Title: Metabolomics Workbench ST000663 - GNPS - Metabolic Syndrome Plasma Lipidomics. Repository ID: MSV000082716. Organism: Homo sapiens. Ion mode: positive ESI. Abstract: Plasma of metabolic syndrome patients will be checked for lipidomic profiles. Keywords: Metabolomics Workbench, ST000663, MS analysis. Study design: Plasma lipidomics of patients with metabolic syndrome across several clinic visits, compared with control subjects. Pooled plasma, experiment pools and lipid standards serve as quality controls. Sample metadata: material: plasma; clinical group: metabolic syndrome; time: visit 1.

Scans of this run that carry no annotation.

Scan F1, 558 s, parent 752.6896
752.6800 100
634.5323 2
619.5040 9
578.4650 3
523.4714 3
392.2917 1
361.2727 2
257.1149 2
88.1134 39
74.0981 1
59.0631 1

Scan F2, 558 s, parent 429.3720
429.3688 100
411.3669 2
383.3575 24
369.1826 4
219.1378 3
205.1232 9
175.1129 8
165.0940 15
165.0887 8
163.1136 4
137.0999 2
88.1161 3

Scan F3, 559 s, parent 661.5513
643.6467 20
371.3620 9
369.3507 100
293.3045 18
293.2080 23
292.3011 25
280.3173 10
264.2650 5
257.2198 5
177.1241 8
161.1342 14
149.1278 6
147.1147 6

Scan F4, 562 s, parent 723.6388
723.6398 100
706.4762 1
688.6268 3
663.4463 4
636.6813 1
636.6528 1
424.3542 2
423.4043 1
423.3767 2
370.3507 1
369.3505 2
264.2867 1
88.1136 2
59.0627 14

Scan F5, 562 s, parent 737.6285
737.6310 100
720.5817 4
702.5773 4
619.5085 22
578.5179 18
577.5233 7
576.5036 4
550.4982 9
549.4855 3
522.4614 4
464.3823 9
463.3723 7
438.3656 4
437.3587 5

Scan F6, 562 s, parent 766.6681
766.6671 100
749.4877 3
707.5044 2
679.5536 2
619.5024 9
581.5289 1
580.5579 1
526.3255 1
465.3719 1
184.0729 3
102.1287 4
89.1145 1
88.1139 18

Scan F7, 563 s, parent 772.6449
772.6384 100
650.5897 2
549.4830 46
527.4172 3
501.3932 16
499.3833 11
473.3665 4
313.2724 2
184.0745 6
161.1278 2

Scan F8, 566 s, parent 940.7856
940.7861 100
923.7636 5
923.6008 9
905.7574 66
705.4339 2
649.5155 11
649.3636 2
625.5175 2
623.4968 9
603.5349 20
577.5156 12
429.3723 3
311.2378 4
219.1759 2

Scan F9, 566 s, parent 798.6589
798.6541 100
622.5143 3
575.5007 67
527.4028 3
525.3954 19
501.3922 15
391.2841 27
279.1606 3
161.1323 4
149.0230 6

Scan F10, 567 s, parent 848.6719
848.6794 100
831.2694 11
625.5256 11
625.5045 13
527.3983 14
520.4946 8
371.1198 18
369.1165 13
295.1030 25
239.0951 8
223.0796 9
222.0881 17
221.0855 35
147.0680 8

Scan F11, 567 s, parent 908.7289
908.7287 100
891.7026 19
873.6923 2
857.7653 2
623.4982 3
621.4832 2
611.4760 2
601.5171 8
599.5014 33
597.4862 35
587.4642 2
573.4863 2
337.2721 2
311.2568 1

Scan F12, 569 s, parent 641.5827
369.3510 100
243.2113 5
102.1294 15

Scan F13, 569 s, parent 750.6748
750.6719 100
748.2474 1
575.5117 1
549.4828 2
505.4184 1
491.4153 1
479.4016 1
477.3947 2
453.3921 2
88.1139 24

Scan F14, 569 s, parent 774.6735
756.5489 62
591.5203 63
520.5156 22
520.4946 15
518.4922 15
518.4761 22
492.4766 36
477.4020 7
384.3377 6
184.0772 60
111.0904 14
88.1141 100

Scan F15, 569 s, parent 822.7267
822.7274 100
820.0472 2
805.6986 2
804.5211 2
763.5706 9
762.5834 1
762.5408 10
690.5665 2
573.4797 1
563.4907 2
338.2277 2
184.0714 6
102.1294 3
88.1127 1

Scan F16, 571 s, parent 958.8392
958.8303 100
941.7459 4
941.6985 3
923.7541 2
905.7781 2
898.6660 2
649.5208 5
647.5340 2
647.4994 11
613.4849 2
605.5406 3
599.4875 2
565.4822 3
88.1138 8

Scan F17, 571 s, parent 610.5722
610.5804 58
575.5255 17
400.9943 14
355.0742 59
337.3418 17
337.3055 95
337.2724 4
317.1011 29
309.2804 100
266.9958 11
175.1150 9
88.1177 10

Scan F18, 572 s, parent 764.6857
764.6766 100
747.6364 3
579.5340 10
575.5070 5
547.4731 22
521.4524 15
519.4396 12
496.4379 1
493.4249 31
491.4092 4
467.4080 3
465.3933 9
183.1761 1
102.1288 10

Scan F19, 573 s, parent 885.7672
868.7064 38
850.6876 3
614.4888 3
602.5198 14
601.5130 5
600.5062 5
599.5144 4
598.4916 3
588.4684 3
576.5038 50
575.5043 22
574.4889 100
573.4872 53

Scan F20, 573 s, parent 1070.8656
1070.8724 100
1052.8678 22
1035.8218 5
1010.7343 12
1010.5894 5
1007.6317 6
680.6106 11
680.5037 4
663.5691 62
663.4518 33
369.3507 50
295.2275 35
277.2218 6
184.0686 6

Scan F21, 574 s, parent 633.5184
633.5545 5
633.5217 100
633.4419 10
633.3549 13
633.1471 27

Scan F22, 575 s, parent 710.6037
710.5956 44
693.6185 5
675.6187 11
633.5583 5
633.5244 100
577.4643 43
575.4380 10
559.4661 5
413.3702 10
397.3836 7
395.3646 11
369.3493 10
311.1896 4

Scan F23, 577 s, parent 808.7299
791.6851 9
773.6391 9
749.5024 17
625.5087 17
579.5204 15
578.5270 6
577.5216 100
551.4996 38
549.4907 14
549.4750 7
523.4716 24
253.0222 9
184.0737 40
88.1136 8

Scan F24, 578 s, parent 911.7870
894.7216 48
876.7141 5
614.4853 6
613.4863 3
602.5223 66
601.5181 33
600.5061 100
599.5034 45

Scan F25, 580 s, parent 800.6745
800.6719 100
577.5175 78
527.4075 29
501.3918 20
161.1327 4

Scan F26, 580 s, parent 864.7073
864.7017 100
847.7405 4
847.6706 6
623.4977 5
597.4856 8
591.4916 11
577.5140 19
575.4997 5
551.5010 5
549.4861 11
547.4713 5
545.4499 6
519.4387 7
313.2727 5

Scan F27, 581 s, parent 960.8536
960.8514 100
943.8033 8
943.7459 12
924.7471 6
900.6780 10
900.6042 7
651.5298 6
649.5206 74
647.4870 7
625.5093 6
623.5103 9
623.4877 5
615.4849 8
88.1123 10

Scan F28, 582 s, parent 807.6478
807.6413 100
790.7559 4
772.6463 2
623.5098 1
602.5080 1
579.5361 2
578.5497 1
508.4961 1
185.0779 1
184.0749 4

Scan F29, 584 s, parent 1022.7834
1022.7919 100
987.5475 4
962.7006 2
962.6501 3
926.5863 4
901.7265 4
846.7321 1
846.7032 5
828.7032 5
783.3094 6
367.2662 2
59.0669 4

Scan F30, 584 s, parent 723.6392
723.6297 100
706.4846 6
705.6826 1
663.4677 10
663.4349 7
582.5518 3
467.4151 4
59.0736 1
59.0626 6

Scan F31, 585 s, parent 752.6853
752.6741 100
577.5118 9
563.4980 8
551.5034 6
535.4656 6
507.4375 7
495.4398 6
493.4226 11
481.4180 10
479.4097 21
467.4120 9
465.3923 6
453.3956 12
88.1139 5

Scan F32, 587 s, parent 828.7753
828.7756 49
811.6947 24
810.7717 100
627.5331 32
575.5013 28
573.4966 25
573.4767 29
571.4745 32
569.4573 44
561.4874 93
531.4364 35
530.5308 32
509.4546 30
507.4407 37

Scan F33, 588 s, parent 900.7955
900.7897 100
897.8207 3
883.7770 3
813.6840 3
813.6371 5
813.6042 9
603.5355 7
600.5099 4
599.4886 5
597.4761 8
578.5208 9
576.5016 26
575.5060 16
102.1288 21

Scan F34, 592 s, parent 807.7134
807.7136 100
789.7961 3
605.5226 4
603.5134 3
575.5002 12
549.4823 8
547.4709 17
521.4492 12
519.4358 10
495.4424 13
493.4230 10
285.2448 2
184.0743 4
59.0630 9

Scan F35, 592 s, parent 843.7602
826.6962 100
600.5022 30
598.4885 47
576.5046 46
574.4885 31
572.4744 52
570.4582 46
550.4887 56
548.4744 74
547.4688 42
546.4578 50
545.4548 32
522.4567 66
521.4547 43

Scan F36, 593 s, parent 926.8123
926.8090 100
923.8210 1
891.7455 2
861.6788 1
621.4696 1
615.5273 1
604.5471 1
601.5145 2
589.5275 2
578.5128 1
102.1291 17
88.1130 7

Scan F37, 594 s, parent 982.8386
982.8317 100
965.8105 2
965.7782 5
965.7322 38
965.6636 4
924.6948 9
922.7030 3
900.7123 45
897.6969 4
824.6699 9
657.4911 2
656.4882 6
429.3675 3
88.1137 7

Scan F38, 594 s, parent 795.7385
578.5084 80
577.5078 78
576.5059 40
550.4810 80
549.4783 82
548.4733 32
523.4683 35
522.4473 93
521.4480 100
520.4444 51
498.4492 53
497.4469 94
496.4412 85
495.4336 51

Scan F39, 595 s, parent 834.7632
817.7079 10
603.5355 7
601.5150 55
577.5209 19
575.4974 35
573.4868 70
547.4714 82
545.4598 38
523.4696 13
521.4548 100
519.4350 49
339.3098 8
184.0737 9
59.0629 33

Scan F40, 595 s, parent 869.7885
852.7109 100
600.5050 18
598.4871 42
597.4841 19
596.4728 53
595.4691 25
576.5037 62
575.5009 32
574.4881 85
573.4854 44
572.4730 62
571.4700 32
548.4737 43
547.4692 27

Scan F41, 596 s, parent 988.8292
988.8214 100
971.7797 2
971.6566 3
971.6222 1
953.6274 1
928.6805 2
928.6388 1
925.5486 2
923.5772 2
911.5471 2
907.5152 4
824.6745 4
818.7146 2
88.1133 15

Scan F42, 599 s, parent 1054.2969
1054.2946 100
797.6809 3
771.6915 2
577.1227 3
503.1122 7
446.3766 3
445.3705 8
429.0865 6
355.0699 14
341.0085 2
281.0529 5
221.0858 6
185.0777 3
184.0735 17

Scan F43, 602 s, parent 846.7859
829.7175 79
601.5096 63
600.5060 44
577.5087 22
575.4946 61
574.4905 48
573.4807 62
572.4736 43
551.4932 55
550.4907 56
549.4804 100
548.4750 83
547.4673 45
546.4584 20

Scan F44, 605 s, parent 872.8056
855.7324 87
837.7201 12
603.5217 6
601.5090 34
600.5047 29
599.4938 73
598.4896 55
597.4858 17
577.5085 68
576.5042 67
575.4950 100
574.4891 77
573.4839 39
572.4731 13

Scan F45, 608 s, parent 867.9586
850.7221 14
780.5463 12
599.4985 13
585.4872 13
580.5386 14
580.5187 19
579.5327 37
578.5302 27
577.5062 15
551.4923 43
550.4895 56
549.4839 10
89.1173 31
88.1134 100

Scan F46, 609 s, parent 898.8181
881.7466 100
863.7342 12
625.5078 13
624.4998 10
603.5231 57
602.5199 54
601.5093 99
600.5045 76
599.4949 70
598.4886 42
597.4829 14
577.5065 16
576.5040 17
575.4966 10

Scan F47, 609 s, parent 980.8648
980.8541 100
963.7245 23
655.4966 2
602.5197 2
601.5070 3
600.5037 2
599.5011 2
597.4855 1
291.2307 4
102.1283 40

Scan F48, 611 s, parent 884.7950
867.7413 38
849.7372 5
625.5127 3
601.5169 10
599.5031 62
597.4844 12
589.5165 27
587.5020 100
585.4868 22
561.4844 3

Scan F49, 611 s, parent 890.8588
873.7481 14
617.5127 4
605.5526 6
603.5322 34
591.4911 4
579.5331 12
577.5162 76
575.5009 20
88.1137 100

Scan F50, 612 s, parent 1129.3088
1129.3149 100
1112.3135 4
846.7715 3
578.1151 2
504.1020 2
503.1117 4
430.0972 3
430.0826 5
429.1054 3
429.0831 5
356.0732 4
355.0659 10
281.0603 5
221.0843 3

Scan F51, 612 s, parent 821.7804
804.7129 6
578.5209 14
577.5167 6
576.5063 82
575.5026 35
552.5052 6
550.4902 34
549.4879 18
548.4752 100
547.4713 53
524.4750 78
523.4714 47
522.4594 28
521.4556 16

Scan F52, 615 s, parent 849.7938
832.7399 27
604.5286 22
603.5246 19
602.5180 13
578.5105 42
577.5127 61
576.4983 100
575.4910 86
574.4886 43
553.5063 16
552.4981 55
551.4930 71
550.4872 54
549.4802 33

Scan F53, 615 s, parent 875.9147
858.7512 59
840.7409 6
604.5282 12
603.5245 14
602.5129 60
601.5095 66
600.5060 32
599.5008 8
579.5242 8
578.5121 77
577.5092 100
576.5043 67
575.4976 34
574.4910 9

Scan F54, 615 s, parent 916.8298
916.8229 100
899.7621 8
605.5501 39
603.5323 6
602.5098 2
601.5110 3
578.5104 2
577.5131 3
576.5020 2
575.4990 2
88.1138 24

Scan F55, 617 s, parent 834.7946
817.7289 4
589.5180 20
577.5147 9
575.5027 86
563.5030 43
561.4879 100
549.4866 31
547.4701 10
537.4875 79
535.4710 45

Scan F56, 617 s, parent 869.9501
782.5751 100
598.4824 11
589.5276 9
577.5510 9
577.5222 12
575.5104 75
563.4990 24
561.4916 76
549.4877 45
537.5181 9
537.4849 49
535.4579 22
263.2598 8
184.0760 13

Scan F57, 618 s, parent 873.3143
855.7419 31
837.7330 4
601.5178 15
600.5074 4
599.5015 84
577.5173 32
576.5058 5
575.5013 100
573.4872 33
263.2372 4
261.2224 4

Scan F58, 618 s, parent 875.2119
857.7476 54
839.7319 7
603.5233 12
602.5216 10
601.5094 80
600.5054 61
599.5023 17
579.5244 25
578.5195 24
577.5095 100
576.5064 85
575.4983 51
574.4907 24
573.4839 8

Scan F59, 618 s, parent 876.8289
859.7487 65
841.7526 6
604.5281 10
603.5172 51
602.5118 73
601.5099 60
600.5037 19
581.5292 16
580.5259 22
579.5172 67
578.5117 100
577.5090 84
576.5015 48
575.4968 26

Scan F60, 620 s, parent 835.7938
590.5198 14
578.5219 30
577.5189 14
576.5040 83
575.4992 36
564.5047 30
563.5021 16
562.4896 100
561.4858 50
550.4896 22
538.4888 84
537.4861 48
536.4733 33
535.4700 18

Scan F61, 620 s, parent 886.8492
869.7568 35
851.7437 4
615.5315 3
603.5324 4
601.5170 71
599.5021 41
591.5311 6
589.5167 100
587.5018 72
263.2362 4

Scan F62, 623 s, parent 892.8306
892.8263 100
880.7485 4
857.7125 1
827.6285 1
605.5515 2
579.5307 2
577.5156 4
575.5021 2
550.4948 1
323.1027 1
88.1140 30

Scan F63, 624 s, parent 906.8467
906.8423 100
578.5396 1
102.1289 44
88.1137 2
74.0995 2

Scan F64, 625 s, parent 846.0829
758.5930 19
758.5602 100
549.3276 11
548.5539 22
546.5443 5
184.0764 11

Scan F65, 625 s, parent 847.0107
844.0391 11
828.7138 8
828.6824 8
759.5505 8
601.5144 33
579.5430 15
579.5179 10
577.5219 21
575.5006 87
573.4831 100
551.5056 22
549.4860 86
547.4652 53
233.1902 9

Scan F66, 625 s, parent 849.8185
847.0395 3
832.7444 7
604.5369 16
603.5338 7
578.5199 43
577.5172 24
576.5043 100
575.5013 72
552.5049 60
551.5015 41
550.4896 57
549.4868 38

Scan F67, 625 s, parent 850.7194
833.7467 4
605.5410 9
604.5365 8
579.5242 24
578.5208 23
577.5096 100
576.5056 94
575.5015 28
553.5095 38
552.5063 43
551.4962 47
550.4899 38
549.4879 14

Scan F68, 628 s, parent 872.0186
854.8323 13
854.7676 17
854.7303 29
784.5806 100
601.5212 48
600.5121 16
598.5981 20
584.2932 7
576.4926 26
574.4930 28
573.4810 13
572.5643 9
369.3541 14
252.2668 7

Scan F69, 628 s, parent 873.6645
857.7614 16
856.7510 14
786.6003 16
603.5326 9
602.5255 8
601.5183 74
600.5080 15
599.5056 11
577.5177 76
576.5042 30
575.5003 100
574.4789 8
573.4805 6
552.5011 6

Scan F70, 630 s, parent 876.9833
873.9725 4
859.7622 26
841.7509 5
605.5375 9
604.5352 7
603.5238 100
602.5204 85
601.5170 24
579.5233 80
578.5201 77
577.5097 98
576.5051 80
575.5005 29
574.4875 3

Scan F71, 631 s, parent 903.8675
886.7812 48
868.7715 6
630.5436 10
629.5394 11
606.5428 56
605.5392 70
604.5303 100
603.5245 95
602.5181 61
601.5119 32
600.5043 11
580.5273 5
579.5228 9
578.5197 8

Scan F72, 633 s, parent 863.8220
846.7534 9
604.5350 34
603.5307 15
592.5354 11
590.5205 98
589.5170 47
578.5201 53
577.5166 31
576.5045 45
575.5012 23
566.5198 43
565.5172 23
564.5042 100
563.5002 58

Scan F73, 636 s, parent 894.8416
894.8433 100
877.7203 2
859.6950 1
829.6584 2
603.5295 2
601.5168 4
591.5349 3
591.5182 3
589.5172 3
578.5182 2
577.5118 5
552.5065 2
551.5111 2
88.1132 28

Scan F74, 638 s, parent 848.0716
830.8505 11
830.8188 26
830.6918 16
760.6030 12
760.5708 15
577.5116 11
576.5013 13
575.5174 8
574.4869 11
574.4781 9
573.4834 8
551.4992 100
550.4837 26
549.4814 12

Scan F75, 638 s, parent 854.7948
854.7938 100
696.5667 2
583.5320 1
581.5303 26
580.5262 32
579.5239 24
578.5168 11
577.5116 2
555.5155 14
554.5093 21
553.5102 16
552.5163 3
552.4944 5
551.5007 4

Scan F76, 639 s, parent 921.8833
918.9032 4
855.7281 6
665.4638 5
605.5520 4
89.1171 10
88.1133 100

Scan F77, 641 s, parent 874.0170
856.8550 31
856.7334 22
786.5857 59
602.5214 18
600.6229 13
600.5067 72
599.4985 52
578.5175 24
576.6092 21
576.5499 12
576.5049 100
575.5023 56
574.5905 53
573.4888 12

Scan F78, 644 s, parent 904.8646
887.7941 15
631.5567 9
630.5505 6
607.5543 41
606.5527 36
605.5411 100
604.5361 84
603.5271 68
602.5198 44
601.5170 12
579.5247 3
575.4994 4

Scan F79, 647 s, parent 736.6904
736.6923 61
719.5850 23
701.5961 5
701.5678 18
629.2485 7
449.2876 9
369.3515 6
179.0018 4
88.1134 100
88.0776 11

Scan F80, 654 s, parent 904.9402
901.9243 4
887.8039 10
631.5647 23
607.5620 28
605.5474 100
603.5322 80
577.5177 16
575.5029 5
265.2532 4

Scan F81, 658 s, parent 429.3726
383.3306 72
369.3507 35
369.1988 70
359.2935 17
165.0909 100

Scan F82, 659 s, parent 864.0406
846.7985 27
604.5479 9
603.5308 4
592.5754 6
590.5562 87
589.5541 37
578.5234 19
577.5139 8
566.5590 5
565.5520 4
564.5417 100
563.5368 50

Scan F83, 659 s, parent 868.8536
581.5405 100
580.5375 94
579.5328 28

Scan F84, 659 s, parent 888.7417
871.8059 7
871.7817 6
791.6134 19
615.5678 25
605.5472 6
603.5219 8
602.5295 6
601.5010 16
589.5535 100
581.5433 10
580.5496 11
580.5316 17
579.5353 5
543.9966 3

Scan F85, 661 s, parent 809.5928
767.5831 4
749.5756 100
381.2401 4
381.2185 3
369.3484 57
321.2074 16
184.0730 8

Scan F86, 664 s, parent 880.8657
607.5652 63
593.5505 3
579.5333 100
551.5020 6

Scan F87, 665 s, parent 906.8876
633.5806 22
607.5641 69
605.5485 100
579.5330 6
577.5183 14

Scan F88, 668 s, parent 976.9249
976.9194 100
973.7929 2
659.6069 2
635.6125 2
633.5847 7
631.5623 4
605.5529 1
603.5608 1
603.5405 2
577.5098 1
352.3441 1
88.1131 15

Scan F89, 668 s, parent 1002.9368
1002.9343 100
369.3509 2
88.1135 19

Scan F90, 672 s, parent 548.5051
548.4987 89
531.4742 12
531.4044 45
475.4117 43
468.3934 21
451.3785 11
419.3496 100
336.1081 9
273.1171 8
167.0710 10
163.1099 8
149.0570 31
107.0481 16
102.1293 6

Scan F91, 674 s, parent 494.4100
103.1315 62
102.1286 100
88.1136 4
